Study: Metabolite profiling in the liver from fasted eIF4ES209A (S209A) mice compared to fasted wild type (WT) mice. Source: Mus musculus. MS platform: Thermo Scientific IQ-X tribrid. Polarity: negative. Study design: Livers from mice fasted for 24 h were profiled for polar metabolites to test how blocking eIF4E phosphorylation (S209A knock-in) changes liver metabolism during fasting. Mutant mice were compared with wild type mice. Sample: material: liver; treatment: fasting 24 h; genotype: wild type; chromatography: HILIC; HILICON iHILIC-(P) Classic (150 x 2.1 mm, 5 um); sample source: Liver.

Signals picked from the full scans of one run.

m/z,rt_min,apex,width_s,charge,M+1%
318.933,1.48,1.6e5,4,-,-
75.009,1.48,1.5e5,4,-,-
295.228,1.48,1.5e5,4,-,-
146.926,1.48,1.4e5,4,-,-
237.150,1.48,1.4e5,7,-,-
311.169,1.48,1.4e5,4,-,-
195.051,1.48,1.3e5,9,-,-
187.097,1.48,1.3e5,4,-,-
346.056,1.48,1.3e5,7,-,-
353.233,1.48,1.2e5,4,-,-
76.970,1.48,1.2e5,4,-,-
325.184,1.48,1.2e5,4,-,-
267.233,1.48,1.2e5,4,-,-
258.117,1.48,1.2e5,4,-,-
84.725,1.48,1.2e5,4,-,-
88.988,1.48,1.2e5,4,-,-
280.059,1.48,1.1e5,7,-,-
293.140,1.48,1.1e5,9,-,-
84.835,1.48,1.1e5,4,-,-
215.129,1.48,1.0e5,4,-,-
309.171,1.48,1.0e5,7,-,-
269.139,1.48,9.9e4,4,-,-
748.491,1.48,9.4e4,4,-,-
105.019,1.48,9.4e4,6,-,-
251.129,1.48,9.0e4,4,-,-
325.202,1.48,9.0e4,4,-,-
257.212,1.48,7.8e4,9,-,-
117.929,1.48,7.4e4,4,-,-
293.176,1.48,6.7e4,9,-,-
146.046,1.48,6.4e4,10,-,-
224.910,1.50,1.6e5,7,-,-
257.176,1.50,9.3e4,10,-,-
864.539,1.53,1.5e5,10,-,-
871.589,1.53,1.2e5,9,-,-
745.481,1.53,1.1e5,9,1,60
349.238,1.53,5.4e4,6,-,-
255.160,1.53,4.3e4,16,-,-
806.564,1.53,4.2e4,9,-,-
776.523,1.53,3.6e4,7,-,-
235.170,1.53,3.6e4,7,-,-
135.030,1.53,3.5e4,16,-,-
198.113,1.55,1.4e5,7,-,-
409.236,1.55,1.3e5,9,-,-
298.275,1.55,1.1e5,6,-,-
243.233,1.55,1.1e5,6,-,-
780.555,1.55,1.1e5,9,-,-
595.319,1.55,1.0e5,7,-,-
223.134,1.55,8.7e4,7,-,-
721.481,1.55,8.2e4,12,-,-
719.466,1.55,6.6e4,9,1,48
167.144,1.55,6.4e4,6,-,-
288.620,1.55,5.5e4,6,-,-
631.349,1.55,4.4e4,7,-,-
622.372,1.55,3.9e4,10,-,-
778.539,1.55,3.4e4,9,-,-
838.523,1.55,3.3e4,10,-,-
145.062,1.55,3.2e4,10,-,-
831.563,1.55,3.2e4,7,-,-
93.619,1.55,2.6e4,10,-,-
484.274,1.58,1.2e5,7,-,-
518.243,1.58,1.0e5,6,-,-
197.118,1.58,9.7e4,9,-,-
277.156,1.58,7.9e4,9,-,-
695.466,1.58,7.4e4,9,1,70
722.486,1.58,6.7e4,10,1,61
643.289,1.58,6.3e4,7,-,-
242.140,1.58,6.2e4,6,-,-
614.332,1.58,5.9e4,7,-,-
419.257,1.58,5.5e4,7,-,-
814.524,1.58,5.4e4,10,1,41
193.087,1.58,5.1e4,7,-,-
754.540,1.58,4.3e4,7,-,-
93.617,1.58,3.8e4,12,-,-
782.567,1.58,2.9e4,6,-,-
669.451,1.58,2.9e4,7,-,-
255.124,1.58,2.5e4,9,-,-
185.028,1.60,1.4e5,10,-,-
671.466,1.60,1.3e5,9,1,37
792.541,1.60,1.3e5,13,1,32
799.560,1.60,1.1e5,16,1,53
178.087,1.60,1.1e5,4,-,-
93.035,1.60,1.0e5,4,-,-
363.218,1.60,8.3e4,6,-,-
90.951,1.60,7.7e4,10,-,-
542.252,1.60,6.7e4,6,-,-
802.561,1.60,6.1e4,9,1,70
343.213,1.60,5.9e4,6,-,-
212.075,1.60,5.8e4,13,-,-
163.113,1.60,5.8e4,6,-,-
226.181,1.60,5.4e4,6,-,-
90.953,1.60,5.0e4,12,-,-
726.509,1.60,4.8e4,7,-,-
823.561,1.60,4.7e4,16,-,-
167.071,1.60,4.1e4,14,-,-
850.561,1.60,4.1e4,17,1,75
826.561,1.60,4.0e4,7,-,-
91.062,1.60,3.9e4,10,-,-
664.419,1.60,3.4e4,6,-,-
309.207,1.60,3.1e4,12,-,-
202.967,1.60,2.9e4,6,-,-
797.545,1.60,2.5e4,6,-,-
91.064,1.60,2.3e4,7,-,-
181.123,1.60,2.3e4,9,-,-
93.729,1.60,2.2e4,6,-,-
183.103,1.62,1.3e5,7,-,-
201.186,1.62,1.3e5,6,-,-
213.113,1.62,1.0e5,6,-,-
201.150,1.62,7.5e4,4,-,-
153.092,1.62,7.2e4,6,-,-
489.322,1.62,7.0e4,12,-,-
196.011,1.62,5.7e4,6,-,-
251.610,1.62,3.7e4,7,-,-
617.273,1.62,3.0e4,7,-,-
127.076,1.65,7.1e4,9,-,-
404.186,1.65,4.4e4,6,-,-
217.181,1.65,3.5e4,9,-,-
130.087,1.65,3.0e4,16,-,-
510.253,1.67,1.6e5,9,1,31
122.898,1.67,1.6e5,6,-,-
185.082,1.67,1.2e5,9,-,-
585.305,1.67,1.0e5,10,-,-
107.923,1.67,8.5e4,14,-,-
99.045,1.67,7.6e4,13,-,-
158.977,1.67,7.5e4,6,-,-
184.098,1.67,6.9e4,6,-,-
348.149,1.67,5.1e4,6,-,-
209.990,1.67,4.9e4,6,-,-
229.145,1.67,4.7e4,14,-,-
128.067,1.67,3.8e4,6,-,-
475.697,1.67,3.7e4,6,-,-
848.563,1.67,3.5e4,14,-,-
213.056,1.67,3.4e4,6,-,-
142.070,1.70,1.1e5,6,-,-
485.682,1.70,9.2e4,12,2,47
263.140,1.70,5.0e4,7,-,-
948.370,1.70,3.5e4,7,-,-
177.056,1.70,3.3e4,6,-,-
97.066,1.70,2.9e4,7,-,-
229.156,1.72,1.5e5,7,-,-
763.560,1.72,1.4e5,10,1,45
125.097,1.72,1.2e5,7,-,-
473.682,1.72,7.7e4,13,2,62
159.139,1.72,5.0e4,6,-,-
197.082,1.72,3.9e4,9,-,-
297.171,1.72,3.8e4,12,-,-
293.074,1.72,3.6e4,9,-,-
171.012,1.74,1.5e5,7,-,-
141.092,1.74,1.4e5,7,-,-
169.087,1.74,1.1e5,13,-,-
199.098,1.74,1.0e5,7,-,-
593.335,1.74,9.6e4,9,1,58
295.156,1.74,9.3e4,7,-,-
309.280,1.74,7.9e4,7,-,-
162.023,1.74,7.7e4,6,-,-
241.108,1.74,7.0e4,9,-,-
214.181,1.74,6.5e4,6,-,-
221.045,1.74,6.3e4,6,-,-
461.681,1.74,5.0e4,10,-,-
225.113,1.74,5.0e4,14,-,-
111.000,1.74,4.4e4,6,-,-
116.035,1.74,4.3e4,20,-,-
109.942,1.74,3.7e4,36,-,-
285.134,1.74,3.4e4,23,-,-
208.029,1.74,3.2e4,12,-,-
257.140,1.74,3.2e4,19,-,-
203.092,1.77,1.5e5,6,-,-
498.262,1.77,1.5e5,6,1,25
343.191,1.77,1.5e5,7,-,-
463.306,1.77,1.3e5,7,1,32
379.140,1.77,1.3e5,7,2,48
303.659,1.77,1.3e5,7,-,-
647.343,1.77,1.3e5,10,1,56
128.821,1.77,1.1e5,7,-,-
143.035,1.77,1.0e5,35,-,-
436.283,1.77,9.8e4,7,-,-
187.097,1.77,9.7e4,7,-,-
995.604,1.77,9.4e4,7,1,37
238.108,1.77,9.2e4,38,-,-
461.291,1.77,9.2e4,6,1,29
151.040,1.77,9.0e4,10,-,-
483.275,1.77,8.4e4,6,-,-
993.583,1.77,8.4e4,6,-,-
389.270,1.77,7.7e4,9,-,-
85.004,1.77,7.4e4,49,-,-
536.267,1.77,6.6e4,6,-,-
363.218,1.77,6.6e4,7,-,-
331.142,1.77,5.8e4,10,-,-
314.173,1.77,5.1e4,9,-,-
447.311,1.77,4.9e4,7,-,-
725.372,1.77,4.8e4,7,-,-
393.265,1.77,4.8e4,6,-,-
503.338,1.77,4.8e4,6,-,-
164.095,1.77,4.7e4,6,-,-
591.318,1.77,4.6e4,6,-,-
528.264,1.77,4.5e4,10,-,-
788.523,1.77,4.4e4,13,-,-
73.029,1.77,3.8e4,25,-,-
308.187,1.77,3.5e4,29,-,-
181.087,1.77,3.2e4,13,-,-
217.108,1.77,2.7e4,20,-,-
499.306,1.79,1.5e5,9,1,33
269.009,1.79,1.4e5,6,-,-
187.061,1.79,1.3e5,7,-,-
466.294,1.79,1.3e5,7,-,-
113.061,1.79,1.2e5,7,-,-
221.020,1.79,1.2e5,6,-,-
360.239,1.79,1.0e5,7,-,-
304.676,1.79,8.2e4,6,-,-
128.824,1.79,7.6e4,7,-,-
243.124,1.79,6.6e4,10,-,-
201.077,1.79,6.3e4,10,-,-
306.601,1.79,6.1e4,7,-,-
334.133,1.79,6.1e4,6,-,-
242.140,1.79,5.6e4,7,-,-
301.217,1.79,5.6e4,13,-,-
688.336,1.79,5.3e4,7,-,-
161.046,1.79,5.3e4,48,-,-
111.045,1.79,5.2e4,9,-,-
612.387,1.79,5.1e4,6,-,-
199.061,1.79,4.6e4,29,-,-
451.282,1.79,4.3e4,6,-,-
119.035,1.79,3.8e4,49,-,-
173.082,1.79,3.6e4,22,-,-
179.071,1.79,3.6e4,12,-,-
125.061,1.79,3.5e4,12,-,-
155.035,1.79,2.9e4,35,-,-
86.025,1.79,2.8e4,57,-,-
236.093,1.82,1.6e5,6,-,-
223.860,1.82,1.4e5,7,-,-
316.726,1.82,1.3e5,6,-,-
609.331,1.82,1.3e5,7,1,46
598.372,1.82,1.3e5,6,-,-
271.191,1.82,1.3e5,7,-,-
305.763,1.82,1.3e5,7,-,-
235.859,1.82,1.1e5,7,-,-
148.924,1.82,1.1e5,16,-,-
85.066,1.82,1.0e5,6,-,-
93.035,1.82,9.9e4,10,-,-
296.798,1.82,9.7e4,6,-,-
237.857,1.82,9.5e4,7,-,-
175.134,1.82,9.3e4,7,-,-
474.262,1.82,9.2e4,6,-,-
277.217,1.82,7.2e4,10,-,-
507.252,1.82,6.8e4,6,-,-
135.092,1.82,6.7e4,6,-,-
173.045,1.82,5.7e4,42,-,-
105.936,1.82,5.2e4,4,-,-
612.331,1.82,5.1e4,6,-,-
549.367,1.82,4.8e4,6,-,-
307.166,1.82,4.5e4,14,-,-
112.052,1.82,3.5e4,56,-,-
110.025,1.82,3.2e4,32,-,-
145.123,1.84,1.4e5,6,-,-
568.362,1.84,1.2e5,7,1,47
165.056,1.84,1.2e5,7,-,-
585.332,1.84,1.2e5,9,-,-
281.176,1.84,9.9e4,7,-,-
483.251,1.84,8.3e4,7,-,-
960.629,1.84,8.2e4,6,1,57
492.309,1.84,7.1e4,10,1,38
973.625,1.84,5.8e4,6,-,-
484.258,1.84,5.6e4,7,-,-
139.076,1.84,5.0e4,25,-,-
377.269,1.84,3.8e4,9,-,-
185.045,1.84,3.6e4,43,-,-
83.050,1.84,3.3e4,6,-,-
250.108,1.86,1.3e5,6,-,-
249.124,1.86,1.3e5,7,-,-
227.793,1.86,1.2e5,10,-,-
461.266,1.86,1.2e5,10,1,41
135.045,1.86,1.0e5,7,-,-
292.086,1.86,9.2e4,6,-,-
956.598,1.86,8.5e4,7,1,50
136.892,1.86,8.0e4,14,-,-
520.340,1.86,7.4e4,9,-,-
971.612,1.86,6.9e4,7,-,-
257.147,1.86,5.1e4,9,-,-
958.612,1.86,5.0e4,7,-,-
508.340,1.86,4.8e4,6,-,-
215.140,1.86,4.6e4,6,-,-
602.309,1.86,4.5e4,6,-,-
115.040,1.86,4.3e4,10,-,-
139.938,1.86,2.0e4,25,-,-
423.252,1.89,1.2e5,10,-,-
130.087,1.89,1.2e5,7,-,-
173.118,1.89,1.1e5,10,-,-
947.612,1.89,1.1e5,7,1,53
214.145,1.89,9.1e4,7,-,-
952.567,1.89,8.8e4,7,1,55
946.613,1.89,8.8e4,7,-,-
178.018,1.89,7.5e4,6,-,-
954.581,1.89,7.1e4,7,1,39
564.330,1.89,6.4e4,10,1,49
344.183,1.89,5.8e4,6,-,-
251.202,1.89,4.6e4,9,-,-
976.568,1.89,4.6e4,6,-,-
488.278,1.89,4.1e4,9,-,-
248.096,1.89,3.3e4,9,-,-
327.135,1.89,2.9e4,6,-,-
315.181,1.91,1.4e5,7,-,-
152.535,1.91,1.4e5,13,-,-
210.044,1.91,1.4e5,6,-,-
930.581,1.91,1.3e5,10,1,49
942.583,1.91,1.2e5,9,1,50
212.093,1.91,1.0e5,7,-,-
127.897,1.91,9.4e4,14,-,-
336.657,1.91,6.1e4,7,-,-
146.025,1.91,5.6e4,7,-,-
316.632,1.91,4.4e4,7,-,-
419.257,1.91,4.3e4,10,-,-
151.017,1.91,3.6e4,9,-,-
421.260,1.91,2.5e4,19,-,-
179.011,1.91,2.4e4,12,-,-
137.001,1.91,2.0e4,6,-,-
184.098,1.94,1.3e5,7,-,-
227.202,1.94,1.2e5,9,-,-
578.309,1.94,1.1e5,9,1,26
521.336,1.94,9.2e4,10,-,-
272.639,1.94,8.8e4,10,-,-
208.103,1.94,8.6e4,9,-,-
468.249,1.94,8.6e4,9,-,-
417.213,1.94,8.5e4,9,-,-
253.072,1.94,8.4e4,6,-,-
139.081,1.94,6.1e4,9,-,-
349.202,1.94,5.7e4,7,-,-
554.346,1.94,5.5e4,10,-,-
139.084,1.94,4.9e4,9,-,-
97.029,1.94,4.7e4,7,-,-
102.309,1.94,3.6e4,7,-,-
478.317,1.94,3.6e4,7,-,-
900.596,1.94,3.0e4,6,-,-
152.996,1.94,2.7e4,16,-,-
102.311,1.94,2.7e4,7,-,-
197.082,1.94,2.5e4,10,-,-
165.041,1.94,1.9e4,21,-,-
328.641,1.94,1.9e4,6,-,-
132.868,1.96,1.4e5,14,-,-
339.078,1.96,1.3e5,7,-,-
132.049,1.96,1.3e5,6,-,-
134.865,1.96,9.3e4,14,-,-
199.769,1.96,8.0e4,7,-,-
159.066,1.96,8.0e4,16,-,-
653.414,1.96,7.3e4,6,-,-
171.066,1.96,6.4e4,20,-,-
431.219,1.96,6.2e4,12,-,-
902.552,1.96,4.6e4,6,-,-
136.863,1.96,4.4e4,12,-,-
271.076,1.96,4.3e4,6,-,-
535.315,1.96,4.2e4,9,-,-
114.092,1.96,4.1e4,6,-,-
649.359,1.96,3.3e4,12,-,-
415.197,1.96,3.2e4,6,-,-
403.249,1.96,2.6e4,7,-,-
228.124,1.96,2.5e4,7,-,-
395.257,1.96,2.2e4,6,-,-
421.236,1.96,1.9e4,7,-,-
154.051,1.96,1.6e4,10,-,-
97.066,1.98,1.1e5,6,-,-
902.612,1.98,9.2e4,9,1,61
601.323,1.98,7.7e4,9,-,-
542.309,1.98,7.6e4,7,-,-
225.186,1.98,7.6e4,9,-,-
264.138,1.98,7.5e4,7,-,-
265.119,1.98,6.0e4,7,-,-
395.220,1.98,5.6e4,9,-,-
465.322,1.98,5.6e4,9,-,-
542.346,1.98,4.4e4,7,-,-
661.387,1.98,4.2e4,13,-,-
508.328,1.98,2.8e4,6,-,-
297.243,1.98,2.6e4,9,-,-
327.181,1.98,2.1e4,27,-,-
114.056,1.98,1.9e4,30,-,-
162.982,1.98,1.8e4,16,-,-
243.087,1.98,1.7e4,24,-,-
102.056,2.01,1.5e5,12,-,-
237.091,2.01,1.3e5,9,-,-
143.071,2.01,1.3e5,10,-,-
379.213,2.01,1.3e5,12,1,22
126.002,2.01,9.6e4,7,-,-
341.281,2.01,8.7e4,7,-,-
201.124,2.01,8.2e4,7,-,-
220.065,2.01,7.9e4,6,-,-
157.051,2.01,7.5e4,48,-,-
217.065,2.01,7.1e4,6,-,-
209.046,2.01,5.7e4,4,-,-
345.207,2.01,5.6e4,7,-,-
186.077,2.01,5.1e4,6,-,-
381.204,2.01,5.0e4,9,-,-
230.997,2.01,4.9e4,7,-,-
473.145,2.01,4.7e4,7,-,-
113.024,2.01,4.7e4,22,-,-
229.008,2.01,4.6e4,7,-,-
223.170,2.01,3.6e4,7,-,-
83.991,2.01,3.4e4,6,-,-
453.262,2.01,2.5e4,7,-,-
295.228,2.01,1.7e4,7,-,-
241.119,2.03,6.7e4,6,-,-
147.066,2.03,6.5e4,6,-,-
199.170,2.03,6.2e4,10,-,-
528.294,2.03,5.7e4,9,-,-
